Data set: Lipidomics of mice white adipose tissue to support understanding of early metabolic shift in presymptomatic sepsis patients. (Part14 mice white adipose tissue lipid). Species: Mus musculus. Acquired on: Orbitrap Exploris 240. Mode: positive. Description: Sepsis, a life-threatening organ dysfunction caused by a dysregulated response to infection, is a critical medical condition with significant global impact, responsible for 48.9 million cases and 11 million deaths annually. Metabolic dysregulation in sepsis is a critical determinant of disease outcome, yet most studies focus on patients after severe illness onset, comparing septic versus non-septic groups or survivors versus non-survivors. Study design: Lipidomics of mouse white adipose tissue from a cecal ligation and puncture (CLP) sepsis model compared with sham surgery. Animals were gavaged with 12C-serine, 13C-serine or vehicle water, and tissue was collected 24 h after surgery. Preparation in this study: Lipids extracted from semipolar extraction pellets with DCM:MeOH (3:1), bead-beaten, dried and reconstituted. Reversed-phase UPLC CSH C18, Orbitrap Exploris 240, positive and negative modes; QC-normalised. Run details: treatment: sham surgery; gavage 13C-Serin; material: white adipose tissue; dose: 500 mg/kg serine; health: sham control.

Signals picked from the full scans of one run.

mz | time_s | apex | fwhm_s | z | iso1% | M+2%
1012.267 | 609 | 7.3e5 | 8 | 1 | 87 | 83
597.450 | 610 | 1.6e6 | 20 | 1 | 47 | -
592.494 | 611 | 4.3e6 | 21 | 1 | 39 | -
662.536 | 612 | 1.3e6 | 9 | 1 | 41 | -
740.519 | 612 | 1.8e6 | 11 | 1 | 47 | -
1436.071 | 612 | 9.4e5 | 8 | 1 | 94 | -
613.424 | 613 | 1.2e6 | 16 | - | - | -
764.616 | 613 | 1.1e6 | 10 | 1 | 47 | 16
501.428 | 613 | 8.4e5 | 12 | - | - | -
613.480 | 614 | 8.0e5 | 9 | - | - | -
630.509 | 615 | 1.9e6 | 20 | - | - | -
678.567 | 615 | 9.7e5 | 20 | 1 | 41 | -
652.551 | 615 | 8.6e5 | 14 | 1 | 41 | -
744.589 | 616 | 1.0e6 | 13 | - | - | -
711.539 | 616 | 9.2e5 | 9 | - | - | -
620.526 | 616 | 1.1e6 | 21 | 1 | 43 | -
635.544 | 616 | 1.0e6 | 13 | - | - | -
658.541 | 616 | 9.2e5 | 11 | 1 | 43 | -
635.466 | 616 | 8.4e5 | 16 | - | - | -
611.464 | 617 | 2.4e6 | 13 | 1 | 39 | -
1044.204 | 617 | 1.9e6 | 11 | 1 | 102 | 98
662.572 | 618 | 1.5e6 | 12 | - | - | -
627.439 | 618 | 1.2e6 | 12 | 1 | 38 | -
706.583 | 618 | 1.2e6 | 11 | 1 | 44 | -
648.557 | 618 | 1.2e6 | 15 | 1 | 49 | -
610.504 | 618 | 1.0e6 | 11 | - | - | -
699.553 | 619 | 7.8e5 | 11 | - | - | -
824.616 | 620 | 8.1e5 | 12 | - | - | -
663.575 | 620 | 6.9e5 | 11 | - | - | -
606.509 | 620 | 5.4e6 | 14 | 1 | 39 | -
609.449 | 621 | 6.0e6 | 10 | - | - | -
696.556 | 621 | 2.6e6 | 10 | 1 | 43 | 12
427.284 | 621 | 1.7e6 | 10 | - | - | -
646.541 | 622 | 1.2e6 | 10 | 1 | 45 | -
467.446 | 622 | 7.4e5 | 10 | 1 | 39 | -
625.423 | 622 | 4.5e6 | 10 | 1 | 42 | -
632.525 | 622 | 3.9e6 | 9 | 1 | 48 | -
634.541 | 622 | 2.7e6 | 13 | - | - | -
694.598 | 622 | 9.5e5 | 12 | - | - | -
774.253 | 623 | 6.4e6 | 8 | 1 | 74 | 55
403.284 | 623 | 2.9e6 | 10 | 1 | 30 | -
610.453 | 623 | 2.7e6 | 10 | - | - | -
743.579 | 623 | 1.1e6 | 23 | - | - | -
492.450 | 623 | 7.8e5 | 9 | - | - | -
738.622 | 623 | 6.7e5 | 20 | - | - | -
573.449 | 624 | 3.8e6 | 9 | - | - | -
596.525 | 625 | 2.7e6 | 7 | 1 | 46 | 10
491.446 | 625 | 2.3e6 | 9 | - | - | -
313.274 | 625 | 1.8e6 | 9 | - | - | -
638.535 | 625 | 1.8e6 | 10 | - | - | -
863.252 | 625 | 1.7e6 | 8 | - | - | -
589.423 | 625 | 1.7e6 | 8 | - | - | -
624.556 | 625 | 1.3e6 | 9 | - | - | -
610.540 | 625 | 1.1e6 | 9 | 1 | 42 | -
848.616 | 625 | 9.7e5 | 11 | 1 | 51 | -
642.510 | 625 | 7.6e5 | 12 | - | - | -
508.582 | 625 | 7.1e5 | 8 | - | - | -
864.251 | 626 | 1.8e6 | 8 | - | - | -
817.193 | 626 | 1.6e6 | 8 | 1 | 73 | 78
574.453 | 626 | 1.4e6 | 7 | - | - | -
701.555 | 626 | 1.2e6 | 12 | - | - | -
562.520 | 626 | 1.1e6 | 9 | 1 | 43 | -
1059.349 | 626 | 8.9e5 | 10 | - | - | -
1055.352 | 626 | 5.5e6 | 11 | 1 | 86 | 57
643.489 | 626 | 1.1e6 | 7 | 1 | 48 | 22
745.624 | 626 | 9.5e5 | 8 | - | - | -
385.274 | 627 | 3.9e6 | 9 | 1 | 37 | -
635.443 | 627 | 2.9e6 | 8 | 1 | 49 | -
619.470 | 627 | 2.9e6 | 6 | 1 | 46 | -
613.480 | 627 | 8.7e5 | 7 | 1 | 58 | -
639.539 | 627 | 8.3e5 | 9 | 1 | 53 | -
705.508 | 627 | 7.3e5 | 15 | - | - | -
790.535 | 628 | 2.6e6 | 12 | 1 | 58 | -
862.251 | 628 | 2.5e6 | 8 | - | - | -
865.249 | 628 | 9.2e5 | 7 | - | - | -
359.029 | 628 | 7.2e5 | 9 | - | - | -
700.552 | 628 | 2.5e6 | 14 | - | - | -
747.562 | 628 | 1.2e6 | 13 | - | - | -
1281.917 | 628 | 8.3e5 | 7 | - | - | -
841.645 | 628 | 7.8e5 | 8 | 1 | 46 | -
1044.324 | 628 | 7.3e5 | 10 | - | - | -
1054.352 | 629 | 5.5e6 | 12 | - | - | -
1040.327 | 629 | 2.4e6 | 14 | 1 | 93 | 81
1058.351 | 629 | 1.9e6 | 11 | - | - | -
608.525 | 629 | 1.7e6 | 8 | 1 | 49 | -
597.488 | 629 | 1.3e6 | 9 | 1 | 42 | -
299.062 | 629 | 7.1e5 | 10 | - | - | -
806.502 | 629 | 6.8e5 | 10 | - | - | -
203.086 | 629 | 1.8e6 | 13 | - | - | -
1000.151 | 629 | 9.6e5 | 6 | - | - | -
1022.218 | 629 | 9.4e5 | 11 | 1 | 72 | -
212.237 | 629 | 8.5e5 | 8 | - | - | -
1000.424 | 629 | 8.3e5 | 8 | - | - | -
1019.216 | 630 | 1.5e6 | 11 | 1 | 98 | -
740.557 | 630 | 1.5e6 | 14 | - | - | -
355.070 | 630 | 8.4e5 | 8 | - | - | -
1344.934 | 631 | 4.8e6 | 8 | - | - | -
1402.000 | 631 | 2.8e6 | 7 | - | - | -
1006.240 | 631 | 7.9e5 | 9 | 1 | 61 | -
963.251 | 631 | 7.8e5 | 6 | 1 | 70 | 107
